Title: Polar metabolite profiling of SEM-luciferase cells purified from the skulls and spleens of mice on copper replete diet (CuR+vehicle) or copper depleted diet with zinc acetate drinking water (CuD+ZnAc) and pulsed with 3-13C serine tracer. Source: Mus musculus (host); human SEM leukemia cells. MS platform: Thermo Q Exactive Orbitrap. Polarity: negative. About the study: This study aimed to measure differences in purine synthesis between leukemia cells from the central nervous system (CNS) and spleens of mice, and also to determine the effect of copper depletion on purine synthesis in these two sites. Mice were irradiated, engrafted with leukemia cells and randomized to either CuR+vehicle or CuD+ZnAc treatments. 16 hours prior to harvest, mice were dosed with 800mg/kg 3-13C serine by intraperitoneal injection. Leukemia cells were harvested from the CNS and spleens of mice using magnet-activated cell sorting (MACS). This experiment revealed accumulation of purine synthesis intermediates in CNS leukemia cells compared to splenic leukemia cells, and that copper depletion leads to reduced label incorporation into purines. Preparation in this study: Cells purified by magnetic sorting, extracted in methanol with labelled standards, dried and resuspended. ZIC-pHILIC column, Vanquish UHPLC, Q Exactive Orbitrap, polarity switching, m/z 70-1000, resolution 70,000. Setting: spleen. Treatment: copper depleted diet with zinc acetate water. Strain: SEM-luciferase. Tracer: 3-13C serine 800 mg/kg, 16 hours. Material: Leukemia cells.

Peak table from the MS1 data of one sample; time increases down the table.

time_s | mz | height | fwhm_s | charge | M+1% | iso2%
347 | 425.005 | 3.7e5 | 9 | - | - | -
348 | 708.148 | 6.4e5 | 14 | - | - | -
348 | 585.982 | 4.5e5 | 17 | - | - | -
350 | 834.907 | 8.2e5 | 44 | - | - | -
351 | 96.009 | 4.4e5 | 100 | - | - | -
351 | 198.003 | 3.1e5 | 8 | - | - | -
351 | 88.108 | 2.7e5 | 7 | - | - | -
352 | 395.016 | 7.5e5 | 16 | - | - | -
352 | 395.942 | 7.4e5 | 12 | - | - | -
352 | 277.997 | 4.9e5 | 7 | - | - | -
352 | 122.025 | 4.7e5 | 20 | - | - | -
352 | 352.981 | 4.2e5 | 12 | - | - | -
352 | 106.041 | 2.7e5 | 14 | - | - | -
352 | 74.025 | 2.4e5 | 16 | - | - | -
353 | 155.001 | 3.3e6 | 10 | - | - | -
353 | 584.979 | 1.6e6 | 38 | - | - | -
353 | 169.988 | 3.9e5 | 16 | - | - | -
353 | 283.988 | 3.7e5 | 13 | - | - | -
354 | 828.899 | 5.9e5 | 13 | - | - | -
354 | 123.987 | 3.5e5 | 10 | - | - | -
354 | 113.000 | 2.4e5 | 8 | - | - | -
355 | 815.924 | 4.9e5 | 19 | - | - | -
355 | 136.034 | 2.7e5 | 10 | - | - | -
357 | 129.039 | 5.2e5 | 43 | - | - | -
357 | 136.993 | 2.7e5 | 13 | - | - | -
358 | 495.977 | 6.0e5 | 12 | - | - | -
359 | 141.017 | 3.4e6 | 28 | - | - | -
359 | 121.030 | 1.4e6 | 61 | - | - | -
359 | 761.972 | 6.9e5 | 38 | 1 | 55 | -
359 | 112.004 | 2.9e5 | 9 | - | - | -
360 | 119.035 | 2.2e6 | 3 | - | - | -
360 | 120.070 | 2.1e6 | 23 | - | - | -
360 | 217.021 | 6.6e5 | 24 | - | - | -
360 | 378.972 | 5.9e5 | 27 | - | - | -
360 | 726.997 | 4.4e5 | 28 | - | - | -
360 | 719.039 | 4.3e5 | 8 | - | - | -
360 | 215.057 | 2.8e5 | 14 | - | - | -
360 | 165.077 | 2.6e5 | 5 | - | - | -
361 | 568.984 | 4.3e5 | 8 | - | - | -
361 | 780.954 | 3.3e5 | 13 | - | - | -
361 | 291.054 | 3.0e5 | 5 | - | - | -
361 | 331.049 | 2.9e5 | 7 | - | - | -
361 | 261.011 | 2.2e5 | 8 | - | - | -
362 | 275.022 | 3.1e6 | 10 | - | - | -
362 | 363.039 | 2.4e6 | 12 | - | - | -
362 | 247.027 | 9.3e5 | 9 | - | - | -
362 | 335.063 | 9.2e5 | 12 | - | - | -
362 | 381.033 | 5.1e5 | 18 | - | - | -
362 | 774.966 | 4.9e5 | 8 | - | - | -
362 | 249.026 | 2.5e5 | 8 | - | - | -
362 | 783.953 | 2.5e5 | 8 | - | - | -
364 | 254.016 | 3.4e6 | 12 | - | - | -
364 | 365.037 | 3.0e6 | 12 | - | - | -
364 | 333.047 | 2.9e6 | 12 | - | - | -
364 | 159.011 | 2.7e6 | 8 | - | - | -
364 | 555.023 | 2.4e6 | 12 | 1 | 24 | 53
364 | 172.026 | 2.3e6 | 12 | 1 | 18 | -
364 | 207.052 | 1.7e6 | 49 | - | - | -
364 | 236.006 | 1.3e6 | 13 | - | - | -
364 | 142.015 | 1.3e6 | 14 | - | - | -
364 | 324.067 | 1.1e6 | 13 | 1 | 28 | -
364 | 203.038 | 9.6e5 | 9 | - | - | -
364 | 425.990 | 7.1e5 | 8 | - | - | -
364 | 315.037 | 5.9e5 | 12 | - | - | -
364 | 158.015 | 5.7e5 | 8 | - | - | -
364 | 137.025 | 5.6e5 | 57 | - | - | -
364 | 294.994 | 5.4e5 | 18 | - | - | -
364 | 351.961 | 5.2e5 | 9 | - | - | -
364 | 368.994 | 3.9e5 | 7 | - | - | -
364 | 368.001 | 3.4e5 | 7 | - | - | -
364 | 102.028 | 3.1e5 | 20 | - | - | -
364 | 112.041 | 2.6e5 | 6 | - | - | -
365 | 146.046 | 3.4e6 | 12 | 1 | 10 | -
365 | 363.998 | 3.0e6 | 67 | - | - | -
365 | 127.004 | 2.5e6 | 9 | - | - | -
365 | 291.037 | 2.1e6 | 15 | 1 | 12 | 18
365 | 382.966 | 9.9e5 | 14 | - | - | -
365 | 364.973 | 8.2e5 | 10 | - | - | -
365 | 319.049 | 8.1e5 | 9 | - | - | -
365 | 110.025 | 7.9e5 | 83 | - | - | -
365 | 274.026 | 7.0e5 | 10 | - | - | -
365 | 316.041 | 6.9e5 | 18 | - | - | -
365 | 523.076 | 6.8e5 | 15 | - | - | -
365 | 291.009 | 5.9e5 | 10 | - | - | -
365 | 377.055 | 5.5e5 | 10 | - | - | -
365 | 122.007 | 5.2e5 | 12 | - | - | -
365 | 553.005 | 4.1e5 | 10 | - | - | -
365 | 368.984 | 3.8e5 | 9 | - | - | -
365 | 300.018 | 3.7e5 | 14 | - | - | -
365 | 171.067 | 3.7e5 | 14 | - | - | -
365 | 134.050 | 3.6e5 | 9 | - | - | -
365 | 419.066 | 3.0e5 | 6 | - | - | -
366 | 126.905 | 3.3e6 | 14 | - | - | -
366 | 155.000 | 1.7e6 | 14 | - | - | -
366 | 389.821 | 7.0e5 | 12 | - | - | -
366 | 447.060 | 6.9e5 | 12 | - | - | -
366 | 362.043 | 6.8e5 | 12 | - | - | -
366 | 373.079 | 4.1e5 | 25 | - | - | -
366 | 237.062 | 3.9e5 | 29 | - | - | -
366 | 129.056 | 2.4e5 | 12 | - | - | -
